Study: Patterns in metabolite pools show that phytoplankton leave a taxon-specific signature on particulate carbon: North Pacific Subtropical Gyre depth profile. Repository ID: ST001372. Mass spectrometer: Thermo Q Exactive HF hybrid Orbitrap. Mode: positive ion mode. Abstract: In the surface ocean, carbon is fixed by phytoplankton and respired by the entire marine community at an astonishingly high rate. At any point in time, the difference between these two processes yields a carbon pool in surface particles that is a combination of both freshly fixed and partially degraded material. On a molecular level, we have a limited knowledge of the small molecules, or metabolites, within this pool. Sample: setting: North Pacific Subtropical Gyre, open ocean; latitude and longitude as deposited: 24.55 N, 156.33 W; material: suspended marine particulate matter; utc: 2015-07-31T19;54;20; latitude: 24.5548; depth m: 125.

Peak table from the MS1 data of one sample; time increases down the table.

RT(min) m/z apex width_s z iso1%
8.85 334.274 5.1e4 3 1 30
8.85 293.208 3.1e4 3 - -
8.88 111.021 2.1e5 5 - -
8.88 277.180 5.2e4 3 - -
8.88 295.191 4.2e4 3 - -
8.88 183.175 3.9e4 4 - -
8.89 371.222 5.7e4 3 1 25
8.89 344.243 4.8e4 3 - -
8.89 199.988 2.3e5 9 - -
8.89 351.217 1.6e5 3 1 25
8.89 267.159 9.5e4 3 1 16
8.89 396.275 6.3e4 3 1 23
8.89 249.149 4.1e4 3 - -
8.90 141.047 6.5e4 2 - -
8.90 333.206 4.9e4 4 1 20
8.90 127.050 4.2e4 4 - -
8.91 191.180 8.8e4 3 1 16
8.91 91.030 5.6e4 4 - -
8.91 135.117 4.9e4 6 - -
8.91 360.311 3.7e4 6 - -
8.93 289.107 3.0e5 3 1 16
8.93 111.021 2.0e5 2 - -
8.93 309.170 6.0e4 3 - -
8.93 307.227 3.1e4 3 - -
8.94 156.991 9.1e4 4 - -
8.94 419.243 4.9e4 3 1 29
8.94 213.185 4.2e4 4 - -
8.95 359.243 1.8e5 3 1 28
8.95 193.102 1.8e5 2 1 13
8.95 268.180 7.9e4 3 - -
8.95 136.100 3.7e4 3 - -
8.95 164.101 3.0e4 3 - -
8.95 313.179 1.1e5 3 - -
8.95 307.097 9.0e4 3 1 17
8.95 134.090 7.3e4 3 - -
8.95 216.096 5.4e4 8 - -
8.95 311.185 4.5e4 3 - -
8.96 332.280 6.6e4 6 1 19
8.96 337.235 5.2e4 6 1 22
8.96 91.030 4.8e4 3 - -
8.96 231.138 4.3e4 3 - -
8.99 111.021 2.2e5 6 - -
8.99 384.275 3.0e4 3 - -
9.01 91.030 5.3e4 3 - -
9.01 343.191 4.1e4 3 1 29
9.02 273.112 6.8e4 3 1 19
9.02 313.105 4.6e4 3 - -
9.03 396.275 7.3e4 5 1 24
9.03 351.217 6.9e4 6 - -
9.03 315.196 4.7e4 5 - -
9.03 368.243 3.3e4 3 - -
9.03 419.243 4.3e4 3 1 32
9.03 401.232 3.7e4 3 - -
9.04 91.030 5.3e4 5 - -
9.05 156.991 9.4e4 4 - -
9.06 230.248 5.6e4 4 - -
9.06 293.175 3.4e4 3 - -
9.07 417.227 1.3e5 3 1 24
9.07 227.201 8.3e4 4 1 14
9.07 197.020 3.1e4 41 - -
9.09 327.008 7.0e4 4 - -
9.09 329.005 6.6e4 4 - -
9.09 301.285 3.3e4 3 - -
9.10 272.222 5.2e4 2 - -
9.10 254.212 5.1e4 3 - -
9.10 209.154 4.1e4 4 - -
9.10 214.126 4.1e4 3 - -
9.10 196.152 3.7e4 12 - -
9.10 387.217 3.5e4 11 - -
9.10 354.228 3.1e4 4 - -
9.11 309.170 9.7e4 3 1 18
9.12 376.260 1.9e5 3 1 24
9.12 393.286 1.3e5 3 1 23
9.12 421.318 8.6e4 3 1 27
9.12 398.242 3.5e4 3 - -
9.12 107.086 4.3e4 3 - -
9.12 123.046 3.5e4 4 - -
9.13 396.275 1.6e5 3 1 20
9.13 351.217 1.3e5 3 1 20
9.13 305.211 1.1e5 2 1 23
9.13 167.107 8.4e4 3 - -
9.13 368.243 8.2e4 3 1 22
9.13 373.199 6.1e4 3 1 22
9.13 333.206 4.5e4 4 - -
9.14 498.328 6.5e4 4 1 30
9.16 287.164 3.0e4 3 - -
9.17 123.046 3.3e4 8 - -
9.17 216.096 3.2e4 5 - -
9.20 353.211 7.4e4 3 1 29
9.20 417.227 1.2e5 3 1 22
9.20 371.222 8.5e4 3 1 29
9.20 228.612 8.0e4 3 2 26
9.20 415.191 4.8e4 3 1 19
9.21 208.099 3.4e5 3 2 20
9.21 390.136 5.7e4 3 - -
9.21 318.101 5.6e4 3 - -
9.21 374.164 4.3e4 3 1 25
9.21 221.117 4.2e4 3 - -
9.21 399.217 3.9e4 3 - -
9.21 239.128 3.7e4 3 - -
9.21 431.163 3.5e4 3 - -
9.22 91.030 5.3e4 2 - -
9.24 111.021 2.1e5 13 - -
9.24 105.045 4.2e4 95 - -
9.25 199.988 2.2e5 2 - -
9.26 623.283 4.3e4 3 1 33
9.27 618.328 4.4e4 3 1 32
9.27 186.185 3.1e5 3 1 11
9.27 111.021 2.3e5 2 - -
9.28 111.044 3.4e5 2 - -
9.28 141.047 2.8e5 2 - -
9.28 110.060 1.2e5 2 - -
9.28 96.045 8.9e4 2 - -
9.28 113.060 8.7e4 2 - -
9.28 130.086 8.0e4 2 - -
9.28 126.055 7.2e4 2 - -
9.28 123.056 5.8e4 2 - -
9.28 98.061 4.4e4 2 - -
9.28 112.076 4.2e4 2 - -
9.28 99.045 4.1e4 2 - -
9.28 102.055 4.0e4 2 - -
9.28 113.024 3.3e4 3 - -
9.28 287.201 3.1e4 3 - -
9.29 333.206 3.7e5 3 1 19
9.29 351.217 1.7e5 3 1 20
9.29 396.275 7.0e4 3 1 22
9.29 373.199 6.7e4 3 1 22
9.29 305.211 5.7e4 3 1 18
9.29 368.243 3.4e4 3 - -
9.29 216.094 3.3e4 12 - -
9.30 199.988 2.3e5 5 1 6
9.31 111.021 2.2e5 3 - -
9.31 156.991 9.3e4 13 - -
9.31 188.564 6.5e4 52 - -
9.33 321.243 4.7e4 4 1 18
9.33 197.020 3.2e4 234 - -
9.35 419.243 4.3e5 3 1 26
9.35 401.233 1.6e5 2 1 24
9.35 436.270 1.3e5 3 1 31
9.35 290.638 4.2e4 3 2 36
9.35 441.225 4.9e4 3 - -
9.35 373.238 3.2e4 3 - -
9.36 463.269 4.2e4 6 1 34
9.37 273.185 3.4e4 4 - -
9.38 243.196 4.2e4 3 - -
9.39 216.096 3.8e4 21 - -
9.41 111.021 2.2e5 6 - -
9.41 91.030 6.0e4 12 - -
9.42 199.988 2.5e5 5 - -
9.45 199.988 2.2e5 5 - -
9.45 301.180 7.7e4 3 1 21
9.45 331.191 3.9e4 4 1 24
9.46 111.021 2.1e5 3 - -
9.46 288.290 5.2e4 3 - -
9.47 290.638 3.8e5 3 2 31
9.47 327.232 2.8e5 3 1 23
9.47 373.238 1.3e5 3 1 28
9.47 442.259 7.9e4 3 1 28
9.47 311.152 5.9e4 2 2 29
9.47 278.111 5.2e4 3 2 29
9.47 544.222 4.6e4 3 1 24
9.47 282.650 4.1e4 3 2 45
9.48 298.625 7.1e4 2 2 33
9.48 91.030 6.2e4 4 - -
9.48 383.222 4.0e4 6 - -
9.48 270.125 3.9e4 6 2 27
9.49 321.243 4.7e4 3 - -
9.50 317.172 1.1e5 3 1 17
9.50 301.199 8.2e4 3 1 20
9.50 221.117 7.6e4 3 - -
9.50 295.191 7.2e4 3 - -
9.50 340.248 6.8e4 3 1 24
9.50 193.123 5.1e4 3 - -
9.51 291.253 4.2e4 8 - -
9.51 436.270 3.3e4 5 - -
9.52 313.235 4.4e4 8 1 20
9.52 91.030 5.9e4 4 - -
9.52 275.201 4.4e4 3 - -
9.52 123.046 3.4e4 11 - -
9.53 401.233 2.3e5 6 1 26
9.54 417.227 7.1e4 3 1 26
9.54 434.254 3.5e4 3 - -
9.54 371.222 3.1e4 9 - -
9.54 156.991 8.5e4 5 - -
9.56 352.306 3.8e4 8 - -
9.58 123.046 3.0e4 5 - -
9.59 297.243 3.8e4 5 - -
9.60 290.638 5.5e4 3 2 38
9.60 331.191 3.1e4 3 - -
9.61 401.233 2.1e5 3 1 26
9.61 436.270 2.0e5 3 1 27
9.61 373.238 1.4e5 3 1 24
9.61 288.290 7.2e4 3 1 19
9.61 270.125 6.2e4 3 2 25
9.61 355.227 4.2e4 3 - -
9.61 327.232 3.9e4 3 - -
9.61 216.096 3.4e4 26 - -
9.61 251.164 2.2e5 3 1 12
9.61 335.279 4.6e4 8 - -
9.61 387.217 4.5e4 3 - -
9.62 556.370 4.6e4 4 1 28
9.63 227.201 3.5e4 5 - -
9.63 91.030 6.0e4 2 - -
9.65 304.285 4.0e4 3 - -
9.67 293.211 1.0e5 3 1 16
9.67 257.154 4.5e4 3 1 22
9.67 275.164 4.4e4 3 - -
9.67 273.185 4.0e4 3 - -
9.69 355.227 3.7e4 3 - -
9.69 123.046 3.0e4 5 - -
9.70 111.021 2.0e5 2 - -
9.71 91.030 6.6e4 6 - -
9.71 325.201 4.0e4 4 1 25
9.72 335.222 6.4e4 3 1 17
9.73 199.988 2.1e5 5 1 5
9.73 321.131 1.3e5 3 1 19
9.73 149.060 8.9e4 3 1 11
9.73 337.105 6.7e4 3 1 18
9.73 313.235 3.5e4 5 - -
9.74 173.030 5.6e4 367 - -
9.76 304.285 9.7e4 3 1 17
9.76 123.046 3.1e4 4 - -
9.77 199.988 3.6e5 8 1 4
9.77 131.534 3.6e5 2 - -
9.77 112.018 3.2e5 2 - -
9.77 123.049 2.1e5 294 - -
9.77 94.546 8.0e4 2 - -
9.77 95.044 8.0e4 2 - -
9.77 192.062 7.1e4 2 - -
9.77 165.068 6.7e4 57 - -
9.77 111.522 5.5e4 2 - -
9.77 184.986 5.1e4 2 - -
9.77 141.984 5.0e4 2 - -
9.77 215.983 5.0e4 2 - -
9.77 113.017 4.3e4 2 - -
9.77 132.035 3.4e4 2 - -
9.77 90.507 3.3e4 2 - -
9.77 94.547 3.0e4 3 - -
9.77 165.070 2.9e4 97 - -
9.77 293.211 9.0e4 3 1 18
9.77 140.011 4.3e4 46 - -
9.78 111.021 2.0e5 2 - -
9.78 98.985 1.5e5 11 - -
9.78 267.172 8.9e4 3 1 14
9.78 315.196 6.5e4 3 1 19
9.78 317.211 3.2e4 5 - -
9.79 474.210 3.5e4 5 1 27
9.79 433.259 4.3e4 3 1 30
9.81 295.191 4.6e4 3 - -
9.81 111.021 1.9e5 4 - -
9.81 313.235 5.4e4 3 1 18
9.81 299.034 3.5e4 4 - -
9.81 308.280 3.0e4 3 - -
9.82 291.253 5.2e4 3 1 20
9.82 267.196 4.4e4 5 - -
9.83 91.030 6.3e4 6 - -
9.83 275.201 6.1e4 3 1 18
9.83 123.046 3.2e4 5 - -
9.84 234.162 3.1e4 3 - -
9.85 289.180 4.6e4 3 - -
9.86 204.139 5.6e4 5 1 16
9.87 267.172 1.5e5 3 1 11
9.87 123.046 3.3e4 8 - -
9.90 200.201 2.3e5 3 1 11
9.91 111.021 4.2e5 3 - -
9.91 313.180 3.5e4 3 1 21
9.92 91.030 6.1e4 5 - -
9.94 91.030 6.7e4 4 - -
9.94 216.096 3.7e4 11 - -
9.95 188.564 4.8e4 42 - -
9.96 156.991 3.6e5 3 - -
9.96 139.988 3.4e5 2 - -
9.96 277.180 2.7e5 2 1 18
9.96 295.191 1.9e5 2 1 20
9.96 181.015 1.4e5 2 - -
9.96 372.275 1.4e5 2 1 20
9.96 141.984 1.2e5 2 - -
9.96 349.199 6.1e4 2 1 24
9.96 183.010 5.3e4 2 - -
9.96 327.217 3.3e4 2 - -
9.96 115.964 3.1e4 2 - -
9.96 419.243 4.2e4 3 1 31
9.97 131.534 4.2e5 3 - -
9.97 112.018 3.9e5 3 - -
9.97 158.961 2.4e5 4 - -
9.97 170.469 2.3e5 2 - -
9.97 132.531 1.9e5 3 - -
9.97 303.884 1.6e5 2 - -
9.97 158.986 1.4e5 3 - -
9.97 227.983 1.1e5 4 - -
9.97 190.983 9.0e4 2 - -
9.97 111.522 7.8e4 3 - -
9.97 184.986 7.1e4 2 - -
9.97 186.956 6.2e4 4 - -
9.97 113.017 5.8e4 4 - -
9.97 132.035 5.7e4 2 - -
9.97 215.983 5.6e4 3 - -
9.97 275.889 5.3e4 2 - -
9.97 90.507 4.7e4 3 - -
9.97 212.986 4.6e4 314 - -
9.97 198.017 4.5e4 3 - -
9.97 111.519 4.3e4 2 - -
9.97 197.993 4.2e4 4 - -
9.97 207.018 3.9e4 3 - -
9.98 274.036 5.1e4 4 - -
9.99 99.045 3.8e5 2 - -
9.99 113.060 3.1e5 2 - -
9.99 110.060 3.0e5 2 - -
9.99 141.047 2.9e5 2 1 13
9.99 130.086 1.8e5 2 - -
9.99 96.045 1.6e5 2 - -
9.99 195.123 1.5e5 2 - -
9.99 98.061 9.6e4 2 - -
9.99 128.071 8.1e4 2 - -
9.99 116.071 8.0e4 2 - -
9.99 124.040 7.9e4 2 - -
9.99 123.056 7.9e4 2 - -
9.99 113.024 7.4e4 2 - -
9.99 102.055 5.9e4 2 - -
9.99 114.055 5.5e4 2 - -
9.99 125.060 4.9e4 2 - -
9.99 141.091 4.6e4 2 - -
9.99 101.060 4.2e4 2 - -
9.99 118.087 4.2e4 6 - -
9.99 132.102 4.1e4 2 - -
9.99 139.075 3.6e4 2 - -
9.99 153.091 3.4e4 2 - -
9.99 181.102 3.3e4 2 - -
9.99 115.076 2.9e4 2 - -
9.99 216.095 3.5e4 12 - -
10.00 295.227 2.9e4 5 - -
10.01 331.204 3.7e4 3 - -
10.02 315.196 3.6e5 3 1 21
10.02 291.196 6.3e4 3 1 22
10.02 273.185 4.0e4 3 - -
10.03 614.412 4.3e4 4 1 30
10.04 401.233 2.5e5 3 1 26
10.04 373.238 6.3e4 2 1 22
10.04 455.241 6.0e4 2 1 23
10.04 297.646 4.9e4 2 2 32
10.04 277.133 4.5e4 3 2 31
10.04 415.248 3.3e4 3 - -
10.04 442.259 3.0e4 3 - -
10.05 111.021 2.0e5 2 - -
10.05 199.988 3.0e5 3 - -
10.06 279.159 1.6e5 3 1 14
10.06 190.050 7.8e4 3 1 10
10.06 167.034 6.2e4 3 - -
10.07 123.046 3.2e4 2 - -
10.09 91.030 6.5e4 7 - -
10.09 249.185 4.8e4 4 1 19
10.10 269.211 1.1e5 3 1 16
10.10 304.691 6.1e4 256 - -
10.10 155.107 3.8e4 3 - -
10.10 251.201 5.4e4 3 1 17
10.12 111.021 2.4e5 2 - -
10.12 123.046 3.0e4 5 - -
10.12 156.991 2.0e5 5 - -
10.12 170.469 2.0e5 2 - -
10.12 303.884 1.3e5 2 - -
10.12 141.984 4.8e4 2 - -
10.12 111.522 4.2e4 2 - -
10.12 184.986 4.1e4 2 - -
10.12 215.983 4.0e4 2 - -
10.12 197.993 3.6e4 3 - -
10.12 255.232 3.3e4 9 - -
10.12 90.507 3.2e4 2 - -
10.15 259.165 5.2e4 3 - -
10.15 331.227 3.9e4 3 1 24
10.16 398.226 4.6e4 3 - -
10.16 382.253 3.9e4 3 - -
10.18 488.226 2.9e4 4 1 29
10.19 355.227 7.0e4 3 1 22
10.19 214.253 6.7e4 4 1 17
10.19 91.030 6.1e4 5 - -
10.19 450.285 5.6e4 3 1 27
10.19 291.196 3.9e4 4 - -
10.19 478.317 3.9e4 3 1 31
10.19 325.238 2.1e5 3 1 19
10.19 307.227 1.2e5 3 1 21
10.19 370.296 4.2e4 3 - -
10.19 347.219 3.8e4 3 - -
10.19 331.204 2.9e4 3 - -
10.21 95.050 1.8e5 14 - -
10.21 127.039 1.2e5 2 - -
10.21 141.047 4.9e4 2 - -
10.23 277.180 2.6e5 3 1 18
10.23 221.117 8.9e4 3 1 14
10.23 147.044 4.4e4 3 - -
10.24 306.248 3.3e4 3 - -
10.25 415.248 1.1e5 2 1 28
10.25 277.133 4.7e4 3 2 27
10.25 455.241 4.6e4 2 1 29
10.25 297.646 3.8e4 2 - -
10.25 285.119 3.3e4 3 2 30
10.26 156.991 9.3e4 3 - -
10.26 223.988 1.6e5 680 - -
10.26 91.030 6.1e4 2 - -
10.26 207.174 3.2e4 4 - -
10.28 399.251 2.5e5 2 1 18
